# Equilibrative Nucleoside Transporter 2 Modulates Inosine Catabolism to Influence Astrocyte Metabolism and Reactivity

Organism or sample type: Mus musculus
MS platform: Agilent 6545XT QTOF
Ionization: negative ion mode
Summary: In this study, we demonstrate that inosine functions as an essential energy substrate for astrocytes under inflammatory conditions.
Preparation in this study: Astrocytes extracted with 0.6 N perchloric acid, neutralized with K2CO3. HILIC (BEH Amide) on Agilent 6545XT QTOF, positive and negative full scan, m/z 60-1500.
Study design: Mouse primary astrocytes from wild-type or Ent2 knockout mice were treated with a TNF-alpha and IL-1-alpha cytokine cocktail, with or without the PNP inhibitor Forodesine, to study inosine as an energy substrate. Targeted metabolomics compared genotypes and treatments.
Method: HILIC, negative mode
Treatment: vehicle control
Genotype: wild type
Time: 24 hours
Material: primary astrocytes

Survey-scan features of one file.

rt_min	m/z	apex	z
7.40	197.0	1.2e3	-
7.41	176.9	1.2e3	-
7.44	85.0	4.2e2	-
7.48	155.9	4.7e2	-
7.49	79.0	1.4e3	-
7.53	99.9	4.1e2	-
7.56	272.9	4.2e2	-
7.58	79.0	1.3e3	-
7.67	85.0	4.5e2	-
7.70	197.0	1.3e3	-
7.73	234.0	7.2e2	-
7.77	79.0	1.3e3	-
7.82	79.0	1.2e3	-
7.86	197.0	1.1e3	-
7.87	234.0	6.3e2	-
7.91	121.0	2.1e3	-
7.97	195.9	4.4e2	-
7.97	179.0	3.6e2	-
8.03	79.0	1.0e3	-
8.05	234.0	7.0e2	-
8.08	197.0	1.3e3	-
8.10	79.0	9.7e2	-
8.12	197.0	1.3e3	-
8.15	62.0	6.3e2	-
8.17	197.0	1.2e3	-
8.21	79.0	1.0e3	-
8.26	79.0	1.1e3	-
8.28	197.0	1.2e3	-
8.30	79.0	1.1e3	-
8.34	194.9	2.6e3	-
8.38	120.0	3.5e2	-
8.41	99.9	3.6e2	-
8.44	97.0	3.8e2	-
8.46	252.0	3.7e2	-
8.50	197.0	1.2e3	-
8.51	175.0	4.7e2	-
8.52	234.0	6.2e2	-
8.56	79.0	8.7e2	-
8.58	79.0	8.9e2	-
8.61	683.3	1.0e3	-
8.62	197.0	1.5e3	-
8.63	478.1	3.6e2	-
8.65	173.0	6.3e3	-
8.68	154.9	4.8e3	-
8.73	234.0	6.0e2	-
8.75	136.9	1.5e3	-
8.77	156.9	4.3e2	-
8.82	174.0	6.0e2	-
8.83	234.0	5.5e2	-
8.86	234.0	6.8e2	-
8.86	79.0	8.9e2	-
8.89	176.9	1.1e3	-
8.91	79.0	8.5e2	-
8.92	234.0	5.4e2	-
8.98	79.0	7.9e2	-
8.98	234.0	7.0e2	-
8.99	197.0	1.2e3	-
9.01	179.0	3.7e2	-
9.04	272.9	5.6e2	-
9.07	477.7	4.2e2	-
9.19	79.0	8.3e2	-
9.19	179.0	3.7e2	-
9.23	234.0	7.3e2	-
9.25	516.6	3.7e2	-
9.26	195.9	4.6e2	-
9.31	119.0	2.8e3	-
9.34	426.1	3.7e2	-
9.35	197.0	1.5e3	-
9.35	79.0	6.1e2	-
9.35	120.0	4.0e2	-
9.36	516.6	3.6e2	-
9.41	257.0	3.7e2	-
9.41	463.1	3.6e2	-
9.41	234.0	7.0e2	-
9.41	120.0	4.7e2	-
9.42	197.0	1.3e3	-
9.42	483.4	3.7e2	-
9.44	478.1	4.1e2	-
9.48	197.0	1.1e3	-
9.49	79.0	7.9e2	-
9.54	111.0	3.7e2	-
9.55	234.0	5.3e2	-
9.55	85.0	3.6e2	-
9.56	197.0	1.2e3	-
9.57	120.0	4.0e2	-
9.64	120.0	3.7e2	-
9.66	303.5	3.5e2	-
9.67	234.0	6.4e2	-
9.68	111.0	3.9e2	-
9.71	195.9	3.5e2	-
9.77	79.0	7.4e2	-
9.77	234.0	5.8e2	-
9.79	292.9	4.4e2	-
9.84	79.0	6.6e2	-
9.85	483.4	4.1e2	-
9.86	234.0	5.8e2	-
9.88	197.0	1.2e3	-
9.88	156.9	4.5e2	-
9.88	120.0	4.3e2	-
9.89	258.9	6.0e2	-
9.93	120.0	3.9e2	-
9.94	232.9	1.4e3	-
9.94	79.0	8.0e2	-
9.96	120.0	4.0e2	-
10.00	234.0	6.9e2	-
10.02	120.0	4.1e2	-
10.02	233.0	3.6e2	-
10.04	463.1	3.8e2	-
10.05	234.0	5.9e2	-
10.10	120.0	4.2e2	-
10.11	197.0	1.2e3	-
10.11	234.0	7.0e2	-
10.11	265.1	3.7e2	-
10.13	79.0	7.6e2	-
10.14	303.5	3.7e2	-
10.21	120.0	4.4e2	-
10.25	79.0	7.0e2	-
10.28	234.0	6.4e2	-
10.30	197.0	1.0e3	-
10.32	79.0	5.7e2	-
10.34	78.0	7.9e2	-
10.40	234.0	7.0e2	-
10.42	197.0	1.1e3	-
10.45	120.0	4.6e2	-
10.47	234.0	7.4e2	-
10.49	179.0	3.5e2	-
10.52	255.2	3.7e2	-
10.56	155.9	5.3e2	-
10.56	120.0	4.0e2	-
10.60	120.0	4.7e2	-
10.60	79.0	6.0e2	-
10.64	197.0	1.1e3	-
10.70	197.0	1.2e3	-
10.71	79.0	6.8e2	-
10.71	79.0	5.6e2	-
10.77	463.1	4.8e2	-
10.78	120.0	5.1e2	-
10.79	292.9	5.3e2	-
10.79	469.1	3.5e2	-
10.80	234.0	6.7e2	-
10.86	120.0	4.6e2	-
10.88	79.0	6.2e2	-
10.88	468.7	3.6e2	-
10.91	197.0	1.1e3	-
10.95	234.0	6.3e2	-
10.96	79.0	6.0e2	-
10.99	463.0	4.6e2	-
11.01	197.0	1.2e3	-
11.03	234.0	6.0e2	-
11.05	469.1	3.9e2	-
11.06	234.0	6.5e2	-
11.06	120.0	5.0e2	-
11.06	463.0	4.0e2	-
11.07	77.0	1.0e4	-
11.08	79.0	5.7e2	-
11.09	199.0	4.7e2	-
11.10	255.2	3.6e2	-
11.15	121.0	2.0e3	-
11.17	79.0	6.8e2	-
11.20	234.0	7.4e2	-
11.24	463.1	5.7e2	-
11.26	95.0	2.1e3	-
11.28	234.0	7.7e2	-
11.30	120.0	7.3e2	-
11.30	489.4	5.7e2	-
11.33	257.0	4.1e2	-
11.34	79.0	5.9e2	-
11.36	468.7	4.3e2	-
11.38	301.0	3.9e2	-
11.39	164.0	2.1e3	-
11.39	234.0	6.9e2	-
11.39	163.1	3.6e2	-
11.41	120.0	6.8e2	-
11.41	396.9	4.1e2	-
11.44	79.0	5.8e2	-
11.44	484.4	3.5e2	-
11.44	608.1	3.5e2	-
11.44	197.0	1.1e3	-
11.44	233.0	3.6e2	-
11.46	336.9	9.6e2	-
11.46	189.0	7.1e2	-
11.47	463.1	7.0e2	-
11.48	426.1	7.0e2	-
11.49	469.4	3.7e2	-
11.49	147.0	1.0e3	-
11.49	208.0	7.6e2	-
11.49	303.5	6.6e2	-
11.50	436.1	8.0e2	-
11.50	489.7	3.6e2	-
11.51	469.1	5.3e2	-
11.52	252.0	1.1e3	-
11.52	259.6	1.0e3	-
11.53	121.0	1.9e3	-
11.53	525.6	4.0e2	-
11.53	251.0	3.8e2	-
11.54	483.4	7.8e2	-
11.54	120.0	7.7e2	-
11.54	483.1	3.6e2	-
11.54	344.0	7.1e2	-
11.54	281.1	3.6e2	-
11.55	434.1	4.3e2	-
11.56	265.1	4.6e2	-
11.58	234.0	9.3e2	-
11.58	463.4	4.5e2	-
11.58	260.1	4.4e2	-
11.59	435.1	3.3e3	-
11.59	483.7	1.1e3	-
11.59	163.1	3.9e2	-
11.59	247.1	3.8e2	-
11.60	256.1	3.9e2	-
11.62	489.1	3.9e2	-
11.64	120.0	6.1e2	-
11.66	517.1	5.9e2	-
11.66	463.1	5.7e2	-
11.67	120.0	6.6e2	-
11.67	484.4	3.6e2	-
11.70	484.1	6.8e2	-
11.70	347.1	4.4e2	-
11.72	463.1	6.3e2	-
11.72	79.0	4.0e2	-
11.73	478.1	7.6e2	-
11.73	516.6	6.8e2	-
11.74	417.1	8.2e2	-
11.75	416.1	3.6e2	-
11.82	508.6	4.3e2	-
11.84	477.4	4.9e2	-
11.85	120.0	6.3e2	-
11.90	463.0	5.9e2	-
11.93	477.7	1.1e3	-
11.96	478.4	4.4e2	-
11.98	463.1	5.5e2	-
11.99	62.0	3.9e2	-
11.99	146.0	1.5e4	-
12.03	120.0	4.4e2	-
12.14	463.1	4.2e2	-
12.14	120.0	4.3e2	-
12.15	147.0	1.2e3	-
12.22	100.9	3.6e3	-
12.22	85.0	4.2e2	-
12.23	98.9	1.3e4	-
12.28	508.1	7.8e2	-
12.33	463.1	4.6e2	-
12.35	83.0	8.3e2	-
12.55	66.0	1.5e3	-
12.63	120.0	3.6e2	-
12.63	69.0	3.6e2	-
12.69	99.0	4.2e2	-
12.73	190.0	6.1e3	-
12.82	194.9	3.7e2	-
12.93	234.0	2.2e3	-
12.98	483.4	3.9e2	-
13.00	99.0	3.8e2	-
13.04	73.0	4.8e2	-
13.07	69.0	3.9e2	-
13.58	477.7	4.3e2	-
13.65	99.0	4.8e2	-
14.38	69.0	4.5e2	-
15.07	157.0	3.5e2	-
15.72	73.0	4.0e2	-
15.92	73.0	3.6e2	-
